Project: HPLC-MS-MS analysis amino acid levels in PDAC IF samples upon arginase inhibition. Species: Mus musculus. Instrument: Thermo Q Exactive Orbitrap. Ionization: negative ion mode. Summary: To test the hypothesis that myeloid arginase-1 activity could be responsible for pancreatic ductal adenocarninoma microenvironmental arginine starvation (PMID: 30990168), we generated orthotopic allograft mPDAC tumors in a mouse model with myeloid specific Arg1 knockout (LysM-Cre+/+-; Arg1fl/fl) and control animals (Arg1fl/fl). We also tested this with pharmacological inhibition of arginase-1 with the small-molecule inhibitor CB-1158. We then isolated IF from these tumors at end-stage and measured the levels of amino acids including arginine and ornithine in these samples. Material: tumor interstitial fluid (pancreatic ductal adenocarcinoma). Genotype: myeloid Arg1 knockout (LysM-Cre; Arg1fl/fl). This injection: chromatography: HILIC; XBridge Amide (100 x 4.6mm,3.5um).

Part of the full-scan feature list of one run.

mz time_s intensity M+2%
89.034 750 5.4e4 -
89.015 750 4.9e4 -
140.986 750 2.9e4 -
88.937 750 2.9e4 -
141.193 750 2.0e4 -
223.997 750 1.3e4 -
92.035 751 9.7e4 -
253.093 751 1.3e4 -
89.034 753 5.5e4 -
61.020 755 3.4e4 -
88.635 755 1.4e4 -
156.984 758 2.7e4 -
95.980 758 1.4e4 -
158.046 758 1.4e4 -
142.999 759 6.5e4 -
119.031 759 2.6e4 -
119.031 759 1.9e4 -
215.015 759 1.6e4 -
89.044 761 4.6e4 -
236.005 761 1.4e4 -
89.034 762 5.1e4 -
228.000 762 1.7e4 -
418.018 762 1.5e4 -
259.022 762 1.4e4 -
87.009 764 4.0e5 -
121.014 764 2.3e4 -
156.986 764 2.2e4 -
155.008 764 1.9e4 -
154.997 764 1.4e4 -
177.949 764 1.3e4 -
145.062 764 1.3e4 -
146.966 767 1.3e5 -
238.912 767 1.9e4 -
296.937 767 1.7e4 -
306.077 767 1.6e4 -
108.029 767 1.3e4 -
98.972 768 5.5e5 -
87.009 768 3.9e5 -
142.999 768 6.1e4 -
89.035 768 5.8e4 -
236.916 768 2.9e4 -
270.935 768 2.0e4 -
175.953 768 1.8e4 -
89.022 770 1.7e5 -
141.012 770 4.9e4 -
89.044 771 4.3e4 -
98.972 774 4.5e5 -
141.011 774 5.4e4 -
173.130 774 1.9e4 -
141.036 774 1.4e4 -
89.007 776 1.3e4 -
121.030 777 6.1e5 -
74.025 777 4.3e5 -
87.009 777 4.1e5 -
92.035 777 1.0e5 -
89.002 777 9.3e4 -
61.990 777 2.6e4 -
130.092 777 1.8e4 -
165.067 777 1.8e4 -
89.200 780 9.7e4 -
142.999 780 5.6e4 -
125.900 780 3.4e4 -
89.015 782 4.3e4 -
320.997 782 1.4e4 -
137.105 784 5.3e5 -
114.936 785 3.5e4 -
89.037 785 2.9e4 -
418.018 785 1.6e4 -
87.009 787 4.4e5 -
142.999 787 4.5e4 -
89.028 788 1.6e5 -
89.044 788 4.5e4 -
135.030 788 2.9e4 -
304.236 788 1.4e4 -
60.020 790 2.4e4 -
140.986 790 2.4e4 -
138.098 790 1.5e4 -
130.092 790 1.4e4 -
74.025 791 4.1e5 -
142.999 791 4.6e4 -
117.039 791 1.6e4 -
311.169 793 1.4e4 -
156.985 794 3.2e4 -
371.007 794 1.5e4 -
127.001 796 1.3e5 -
89.418 796 1.4e4 -
89.002 797 1.0e5 -
89.015 797 5.1e4 -
141.012 797 4.2e4 -
140.972 797 2.5e4 -
103.040 799 6.1e5 -
114.936 801 3.7e4 -
92.035 802 1.3e5 -
89.048 802 1.0e5 -
88.634 802 1.9e4 -
294.961 802 1.5e4 -
135.921 802 1.3e4 -
88.849 804 9.2e4 -
89.200 804 8.9e4 -
142.999 804 5.9e4 -
